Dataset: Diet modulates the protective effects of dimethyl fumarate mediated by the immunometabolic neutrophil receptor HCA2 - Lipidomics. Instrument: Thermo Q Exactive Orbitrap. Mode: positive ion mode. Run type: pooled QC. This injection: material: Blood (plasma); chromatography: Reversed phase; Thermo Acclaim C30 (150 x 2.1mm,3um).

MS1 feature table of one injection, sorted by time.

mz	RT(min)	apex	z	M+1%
853.5746	18.74	3.8e5	1	63
923.7637	18.74	3.8e5	-	-
920.7371	18.74	3.3e5	-	-
1540.2697	18.74	3.1e5	1	102
1015.5649	18.74	3.0e5	-	-
1328.1891	18.74	1.9e5	-	-
389.9721	18.74	1.2e5	-	-
897.7500	18.76	4.4e5	1	56
465.3928	18.76	3.3e5	-	-
1354.2008	18.76	2.8e5	-	-
1566.2833	18.76	2.3e5	1	149
861.6348	18.76	1.8e5	-	-
721.6080	18.76	1.8e5	-	-
523.4711	18.80	1.5e6	1	32
1593.3082	18.80	3.5e5	1	67
1619.3217	18.80	1.9e5	-	-
1490.2557	18.83	1.0e6	1	119
924.7691	18.83	1.7e5	-	-
597.4865	18.83	1.6e5	-	-
547.4708	18.86	2.2e6	1	42
520.4433	18.86	8.1e5	-	-
1516.2716	18.86	6.4e5	1	108
787.6020	18.86	4.3e5	-	-
1642.3186	18.86	2.5e5	1	105
577.5181	18.86	2.5e5	-	-
863.6732	18.86	1.6e5	-	-
889.6879	18.86	1.5e5	-	-
885.7369	18.86	1.4e5	-	-
1692.3310	18.86	1.4e5	1	131
1013.6974	18.88	1.5e6	1	77
785.6050	18.88	1.4e6	-	-
963.6817	18.88	1.4e6	1	64
814.6900	18.88	6.3e5	-	-
819.6455	18.88	5.3e5	1	54
1034.7917	18.88	4.0e5	1	59
984.7752	18.88	3.9e5	1	65
805.7020	18.88	3.8e5	-	-
806.6956	18.88	3.6e5	1	45
1694.3469	18.88	3.3e5	1	108
636.6638	18.88	3.0e5	-	-
1543.2914	18.88	2.7e5	1	69
1960.5296	18.88	2.4e5	1	191
983.7796	18.88	2.3e5	-	-
1033.7953	18.88	2.3e5	-	-
647.5016	18.88	2.1e5	-	-
551.5021	18.88	1.5e5	-	-
529.4604	18.88	1.5e5	-	-
934.7547	18.88	1.3e5	-	-
990.2824	18.88	1.2e5	2	134
1720.3607	18.88	1.2e5	1	77
795.6457	18.92	4.1e6	1	56
633.5783	18.92	3.8e5	1	41
575.5021	18.92	3.8e5	1	38
811.6212	18.92	3.6e5	1	59
601.5171	18.92	3.6e5	1	48
847.6651	18.92	3.1e5	1	41
491.4084	18.92	2.6e5	1	39
1020.7963	18.92	1.8e5	1	82
685.5508	18.97	2.6e5	1	49
1568.3039	18.99	2.8e5	1	103
1746.3816	18.99	1.7e5	1	105
1595.3236	18.99	1.6e5	-	-
837.6357	19.03	2.1e6	1	54
519.4400	19.03	2.0e6	-	-
599.5027	19.03	1.4e6	1	45
799.6806	19.03	9.2e5	1	57
858.7277	19.03	5.2e5	1	53
1620.3353	19.03	5.1e5	1	115
896.7396	19.03	2.0e5	-	-
889.6500	19.03	1.8e5	1	60
711.5680	19.05	3.9e5	1	45
857.7298	19.05	2.7e5	-	-
700.6569	19.05	1.8e5	1	48
864.7633	19.05	1.1e5	-	-
941.7206	19.09	3.1e5	-	-
936.7645	19.09	2.5e5	1	67
1350.3707	19.11	2.7e6	1	131
1216.3853	19.11	1.3e6	1	118
2034.5478	19.11	1.7e5	1	161
413.2652	19.11	1.2e5	-	-
871.6772	19.13	1.5e6	1	69
887.6513	19.13	1.8e5	1	60
316.1873	19.13	1.8e5	-	-
1027.2917	19.13	1.8e5	2	95
989.6972	19.17	3.6e6	1	70
866.7222	19.17	1.9e6	1	58
840.7060	19.17	1.8e6	1	66
845.6614	19.17	1.6e6	1	53
731.6146	19.17	1.5e6	1	46
726.6592	19.17	1.3e6	1	51
752.6749	19.17	1.0e6	1	45
1010.7910	19.17	9.9e5	1	64
757.6302	19.17	9.1e5	1	54
1009.7948	19.17	6.4e5	-	-
509.4556	19.17	2.6e5	1	43
1924.4559	19.17	2.3e5	1	149
621.4863	19.17	2.0e5	1	39
861.6351	19.17	1.9e5	1	41
865.6867	19.17	1.6e5	-	-
860.7337	19.17	1.6e5	-	-
